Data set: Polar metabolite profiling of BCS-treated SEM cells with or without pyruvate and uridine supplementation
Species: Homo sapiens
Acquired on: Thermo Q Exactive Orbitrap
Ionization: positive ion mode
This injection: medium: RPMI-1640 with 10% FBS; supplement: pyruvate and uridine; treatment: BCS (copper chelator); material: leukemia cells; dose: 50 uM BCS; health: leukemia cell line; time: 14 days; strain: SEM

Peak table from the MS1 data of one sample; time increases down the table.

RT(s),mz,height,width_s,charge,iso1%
339,195.138,4.2e4,20,-,-
340,511.137,1.1e5,9,-,-
340,192.086,1.1e5,35,-,-
340,392.982,5.3e4,32,-,-
340,398.008,5.0e4,23,-,-
342,309.126,3.3e5,9,1,20
342,214.071,2.6e5,77,-,-
342,403.003,2.5e5,10,-,-
342,398.975,2.1e5,9,-,-
342,394.014,9.9e4,9,-,-
342,314.146,7.2e4,92,-,-
342,158.114,6.0e4,18,-,-
342,760.952,5.8e4,75,-,-
342,214.032,4.2e4,22,-,-
342,368.262,3.9e4,12,-,-
343,528.073,4.9e5,12,1,30
343,535.090,3.5e5,13,1,16
343,431.091,3.2e5,9,1,17
343,382.999,2.6e5,73,-,-
343,160.042,1.5e5,7,-,-
343,304.050,1.5e5,9,-,-
343,132.097,1.4e5,13,-,-
343,697.014,9.1e4,13,-,-
343,182.190,9.0e4,38,-,-
343,454.053,8.7e4,7,-,-
343,320.998,8.5e4,10,-,-
343,140.125,8.2e4,25,-,-
343,136.076,7.9e4,24,-,-
343,180.145,6.9e4,15,-,-
343,103.955,6.5e4,71,-,-
343,171.076,6.2e4,13,-,-
343,172.169,4.6e4,32,-,-
343,132.142,4.4e4,7,-,-
343,239.066,3.9e4,6,-,-
345,148.060,4.8e5,44,-,-
345,153.042,3.0e5,63,-,-
345,631.798,3.0e5,9,1,18
345,350.001,2.5e5,97,-,-
345,348.993,2.3e5,19,-,-
345,141.066,2.2e5,9,-,-
345,271.038,1.9e5,12,-,-
345,346.978,1.6e5,85,-,-
345,275.087,1.6e5,18,-,-
345,353.004,1.6e5,29,-,-
345,745.867,1.1e5,7,-,-
345,438.058,8.2e4,9,-,-
345,406.013,6.0e4,94,-,-
345,382.014,5.5e4,9,-,-
345,173.128,4.8e4,18,-,-
345,165.075,4.6e4,7,-,-
345,233.174,4.6e4,7,-,-
345,221.138,4.2e4,26,-,-
345,108.044,3.8e4,50,-,-
345,199.108,3.7e4,13,-,-
345,202.017,3.6e4,20,-,-
346,352.017,4.7e5,88,1,14
346,83.060,2.5e5,143,-,-
346,155.081,2.2e5,15,-,-
346,672.826,1.8e5,7,-,-
346,140.016,1.0e5,57,-,-
346,192.065,8.7e4,13,-,-
346,201.052,6.7e4,10,-,-
346,363.026,6.6e4,7,-,-
346,188.091,5.3e4,6,-,-
346,123.013,5.3e4,38,-,-
346,151.008,4.8e4,13,-,-
346,283.078,3.9e4,18,-,-
348,209.092,2.5e5,15,-,-
348,150.000,1.5e5,25,-,-
348,163.071,1.0e5,16,-,-
348,332.998,6.9e4,32,-,-
348,197.044,6.9e4,12,-,-
348,216.123,4.3e4,12,-,-
348,338.018,4.1e4,31,-,-
348,132.109,4.1e4,7,-,-
348,187.096,4.0e4,13,-,-
348,384.293,3.9e4,13,-,-
349,215.055,4.0e5,15,-,-
349,788.608,2.2e5,34,-,-
349,289.136,9.3e4,13,-,-
349,732.998,8.5e4,44,-,-
349,313.175,8.0e4,52,-,-
349,227.102,4.7e4,19,-,-
349,502.242,4.5e4,24,-,-
351,122.096,3.9e5,32,1,14
351,241.059,2.4e5,63,-,-
351,283.037,2.2e5,40,-,-
351,760.576,2.0e5,38,1,48
351,173.055,1.6e5,28,-,-
351,287.086,1.5e5,16,-,-
351,284.098,1.1e5,25,-,-
351,786.592,9.6e4,38,-,-
351,358.366,6.2e4,67,-,-
351,703.567,5.5e4,37,-,-
351,813.677,5.3e4,19,-,-
351,448.231,4.9e4,10,-,-
352,250.987,2.5e5,61,-,-
352,266.088,2.0e5,15,-,-
352,130.061,1.9e5,25,-,-
352,206.066,1.8e5,31,-,-
352,404.980,1.8e5,18,-,-
352,293.040,1.0e5,15,-,-
352,383.215,6.1e4,49,-,-
352,191.027,4.7e4,13,-,-
352,195.138,4.7e4,40,-,-
352,216.195,3.7e4,10,-,-
354,460.202,1.1e5,68,-,-
354,150.127,1.1e5,28,-,-
354,391.001,8.9e4,60,-,-
354,227.183,8.2e4,67,-,-
354,219.056,8.0e4,64,-,-
354,496.938,6.2e4,15,-,-
354,228.122,6.2e4,73,-,-
354,152.070,6.0e4,58,-,-
354,193.133,5.9e4,82,-,-
354,361.122,5.7e4,24,-,-
354,166.071,5.7e4,33,-,-
354,85.028,5.5e4,18,-,-
354,137.096,5.1e4,77,-,-
354,180.102,5.0e4,85,-,-
354,201.087,4.9e4,15,-,-
354,252.188,4.1e4,31,-,-
354,197.117,4.1e4,15,-,-
354,308.069,3.9e4,12,-,-
355,239.139,5.7e5,65,1,15
355,100.112,5.1e5,16,-,-
355,189.050,1.2e5,15,-,-
355,388.985,9.7e4,31,-,-
355,256.175,9.4e4,140,-,-
355,243.054,9.4e4,64,-,-
355,207.061,8.2e4,19,-,-
355,691.989,6.6e4,12,-,-
355,459.068,6.1e4,31,-,-
355,722.503,6.1e4,21,-,-
355,193.002,5.0e4,21,-,-
355,72.081,4.5e4,13,-,-
357,88.112,4.8e5,19,-,-
357,263.075,4.8e5,21,1,13
357,130.086,2.3e5,18,-,-
357,245.065,1.6e5,18,-,-
357,400.241,6.8e4,46,-,-
357,276.195,6.6e4,56,-,-
357,311.184,5.1e4,13,-,-
357,242.174,5.1e4,16,-,-
357,253.154,5.0e4,53,-,-
357,759.213,4.7e4,84,-,-
357,746.564,4.6e4,16,-,-
357,189.039,4.5e4,16,-,-
357,153.127,4.5e4,15,-,-
357,71.085,4.2e4,12,-,-
357,95.060,4.2e4,16,-,-
358,231.097,3.4e5,25,-,-
358,106.086,1.4e5,19,-,-
358,789.612,1.2e5,25,-,-
358,532.439,1.1e5,62,1,41
358,212.164,1.1e5,24,-,-
358,664.453,8.8e4,27,-,-
358,290.268,8.0e4,197,-,-
358,247.042,6.5e4,75,-,-
358,208.169,6.5e4,38,-,-
358,227.139,6.1e4,40,-,-
358,118.050,5.9e4,16,-,-
358,211.096,5.9e4,73,-,-
358,229.043,5.4e4,10,-,-
358,293.174,5.2e4,109,-,-
358,184.112,5.1e4,34,-,-
358,247.087,5.1e4,37,-,-
358,210.112,5.0e4,12,-,-
358,112.039,4.9e4,24,-,-
358,294.115,4.5e4,12,-,-
358,128.107,4.4e4,12,-,-
358,233.174,4.3e4,9,-,-
358,365.205,4.0e4,7,-,-
360,127.072,5.8e5,15,-,-
360,136.062,5.6e5,78,-,-
360,244.190,3.4e5,76,-,-
360,134.117,2.4e5,27,-,-
360,680.472,1.4e5,25,1,38
360,139.124,1.3e5,13,-,-
360,124.039,1.1e5,100,-,-
360,139.112,9.3e4,28,-,-
360,762.589,9.1e4,38,-,-
360,186.149,6.9e4,45,-,-
360,134.108,6.5e4,29,-,-
360,207.159,6.4e4,46,-,-
360,281.139,6.3e4,30,-,-
360,123.040,6.3e4,44,-,-
360,147.092,6.1e4,37,-,-
360,230.174,6.0e4,22,-,-
360,175.148,5.9e4,59,-,-
360,242.087,5.5e4,10,-,-
360,344.205,5.2e4,7,-,-
360,272.185,5.2e4,85,-,-
360,388.252,5.0e4,18,-,-
360,152.128,5.0e4,76,-,-
360,283.174,4.7e4,30,-,-
360,253.179,4.6e4,7,-,-
360,109.101,4.2e4,31,-,-
360,214.099,4.1e4,16,-,-
360,123.117,4.1e4,21,-,-
361,296.130,3.4e5,64,1,18
361,836.905,2.7e5,33,1,39
361,162.076,2.3e5,21,-,-
361,132.106,1.6e5,13,-,-
361,199.180,1.5e5,416,-,-
361,139.075,9.8e4,32,-,-
361,214.180,9.1e4,59,-,-
361,198.149,8.4e4,63,-,-
361,852.878,6.9e4,41,-,-
361,368.262,6.6e4,19,-,-
361,200.128,6.5e4,111,-,-
361,344.226,6.1e4,21,-,-
361,113.071,6.0e4,44,-,-
361,188.055,5.9e4,34,-,-
361,794.540,5.4e4,9,-,-
361,132.062,5.0e4,12,-,-
361,198.112,4.6e4,21,-,-
361,165.113,4.3e4,15,-,-
361,297.241,4.2e4,38,-,-
361,212.149,4.0e4,76,-,-
363,146.980,2.8e5,96,-,-
363,138.122,1.4e5,19,-,-
363,207.123,7.1e4,57,-,-
363,186.095,6.4e4,27,-,-
363,415.027,5.9e4,13,-,-
363,277.200,5.1e4,163,-,-
363,268.172,4.9e4,19,-,-
363,400.252,4.4e4,75,-,-
364,118.083,2.9e5,15,-,-
364,630.044,2.9e5,39,1,24
364,280.135,2.4e5,163,-,-
364,91.107,1.8e5,18,-,-
364,156.065,1.6e5,41,-,-
364,194.084,1.5e5,34,-,-
364,224.076,1.4e5,31,-,-
364,133.099,1.2e5,16,-,-
364,118.092,1.1e5,16,-,-
364,377.249,1.0e5,22,-,-
364,118.121,9.1e4,22,-,-
364,168.090,7.6e4,18,-,-
364,201.087,7.2e4,15,-,-
364,338.088,7.1e4,25,-,-
364,137.112,6.5e4,13,-,-
364,118.079,6.4e4,15,-,-
364,338.155,5.6e4,13,-,-
364,101.115,5.5e4,58,-,-
364,267.195,5.3e4,27,-,-
364,156.138,5.2e4,55,-,-
364,524.437,4.7e4,7,-,-
364,203.062,4.5e4,53,-,-
364,221.138,4.1e4,16,-,-
364,216.159,3.9e4,19,-,-
365,192.050,2.8e5,31,-,-
365,131.081,1.6e5,22,-,-
365,192.138,1.6e5,57,-,-
365,320.077,1.4e5,25,-,-
365,157.170,1.2e5,48,-,-
365,185.164,1.1e5,30,-,-
365,74.086,1.1e5,16,-,-
365,370.231,1.0e5,24,-,-
365,198.185,8.1e4,52,-,-
365,180.145,7.6e4,16,-,-
365,173.128,7.5e4,18,-,-
365,310.110,7.5e4,58,-,-
365,452.321,7.4e4,84,-,-
365,154.086,7.3e4,59,-,-
365,294.081,7.1e4,25,-,-
365,175.090,6.7e4,46,-,-
365,403.303,6.6e4,34,-,-
365,196.126,6.1e4,78,-,-
365,482.403,5.7e4,75,-,-
365,279.179,5.3e4,98,-,-
365,278.086,5.1e4,28,-,-
365,213.148,5.0e4,22,-,-
365,169.122,4.9e4,123,-,-
365,304.149,4.9e4,16,-,-
365,319.080,4.8e4,15,-,-
365,81.044,4.6e4,87,-,-
365,531.407,4.6e4,21,-,-
365,199.096,4.2e4,32,-,-
367,90.066,1.2e5,13,-,-
367,363.170,9.2e4,67,-,-
367,434.332,7.4e4,47,-,-
367,193.158,7.3e4,52,-,-
367,330.007,4.9e4,6,-,-
367,199.133,4.2e4,15,-,-
368,155.054,1.7e5,16,-,-
368,181.122,8.3e4,63,-,-
368,245.193,7.3e4,43,-,-
368,215.066,6.1e4,37,-,-
368,186.112,5.2e4,85,-,-
368,168.138,4.6e4,55,-,-
368,116.107,4.2e4,12,-,-
368,343.293,4.1e4,21,-,-
368,173.063,4.0e4,9,-,-
368,256.227,3.9e4,15,-,-
370,233.076,3.4e5,54,-,-
371,90.055,3.0e5,27,-,-
371,516.036,1.5e5,25,-,-
371,210.060,1.0e5,25,-,-
371,188.128,7.5e4,90,-,-
371,139.049,7.2e4,47,-,-
371,230.139,6.4e4,9,-,-
371,336.325,5.7e4,31,-,-
371,253.179,5.2e4,22,-,-
371,168.069,4.7e4,28,-,-
371,211.133,4.1e4,60,-,-
371,126.091,4.0e4,21,-,-
371,292.072,3.7e4,16,-,-
373,221.092,1.7e5,55,-,-
373,342.058,7.6e4,24,-,-
373,107.070,4.9e4,63,-,-
373,270.115,4.6e4,31,-,-
373,257.149,4.2e4,12,-,-
374,84.044,2.8e5,37,-,-
374,72.044,1.8e5,37,-,-
374,203.081,1.0e5,54,-,-
374,274.274,7.0e4,130,-,-
374,782.951,5.9e4,31,-,-
374,145.072,5.4e4,10,-,-
374,174.112,5.0e4,72,-,-
374,396.965,4.8e4,37,-,-
374,354.335,4.1e4,39,-,-
374,85.028,4.0e4,10,-,-
376,138.076,3.1e5,34,-,-
376,83.085,5.9e4,66,-,-
376,102.051,5.4e4,13,-,-
376,360.116,5.4e4,31,-,-
376,328.108,4.9e4,15,-,-
376,235.169,4.6e4,65,-,-
376,227.127,3.7e4,19,-,-
377,239.086,5.9e4,22,-,-
377,115.123,4.1e4,9,-,-
377,193.001,3.8e4,13,-,-
377,145.985,3.6e4,15,-,-
379,156.066,1.7e5,18,-,-
379,172.133,1.7e5,197,-,-
379,213.123,8.3e4,132,-,-
379,151.057,6.9e4,13,-,-
379,177.112,5.6e4,71,-,-
379,162.112,4.3e4,30,-,-
379,99.055,4.1e4,10,-,-
379,612.176,3.8e4,12,-,-
379,240.152,3.5e4,13,-,-
380,203.102,5.0e5,21,-,-
380,143.081,2.2e5,30,-,-
380,146.060,1.9e5,19,-,-
380,138.054,1.2e5,9,-,-
380,160.017,9.0e4,18,-,-
380,330.007,5.2e4,48,-,-
380,261.242,4.5e4,69,-,-
380,91.039,4.5e4,18,-,-
380,191.143,3.7e4,15,-,-
382,159.091,2.0e5,18,-,-
382,144.080,1.4e5,18,-,-
382,118.065,1.3e5,21,-,-
382,722.504,6.7e4,90,-,-
382,200.037,4.8e4,114,-,-
382,165.113,4.6e4,51,-,-
382,124.022,3.7e4,25,-,-
383,804.937,1.5e5,39,1,34
383,132.080,9.0e4,18,-,-
383,151.058,8.5e4,12,-,-
383,235.153,6.5e4,94,-,-
383,130.065,6.2e4,19,-,-
383,157.064,6.0e4,16,-,-
383,170.060,6.0e4,15,-,-
383,295.056,4.7e4,45,-,-
383,230.174,4.7e4,47,-,-
383,227.079,4.6e4,13,-,-
383,248.169,4.6e4,42,-,-
383,129.066,4.6e4,47,-,-
383,216.195,4.6e4,15,-,-
383,227.164,3.9e4,39,-,-
385,104.053,5.8e5,19,-,-
385,137.045,3.8e5,21,-,-
385,111.059,6.9e4,15,-,-
385,108.060,6.2e4,16,-,-
385,283.189,4.7e4,21,-,-
385,213.148,4.5e4,12,-,-
385,308.116,4.4e4,13,-,-
385,125.096,3.7e4,15,-,-
386,140.044,3.9e5,21,-,-
386,157.071,2.2e5,22,-,-
386,155.075,1.8e5,21,-,-
386,107.065,1.3e5,21,-,-
386,157.078,6.8e4,21,-,-
386,95.060,5.3e4,33,-,-
386,462.145,3.9e4,15,-,-
388,156.079,1.5e5,18,-,-
388,185.128,1.1e5,91,-,-
388,150.064,5.3e4,7,-,-
388,820.911,5.3e4,37,-,-
388,77.027,4.2e4,13,-,-
388,182.190,4.2e4,21,-,-
388,109.101,3.8e4,10,-,-
389,119.081,2.8e5,39,-,-
389,772.963,1.0e5,35,-,-
389,172.067,6.7e4,25,-,-
389,156.081,5.4e4,15,-,-
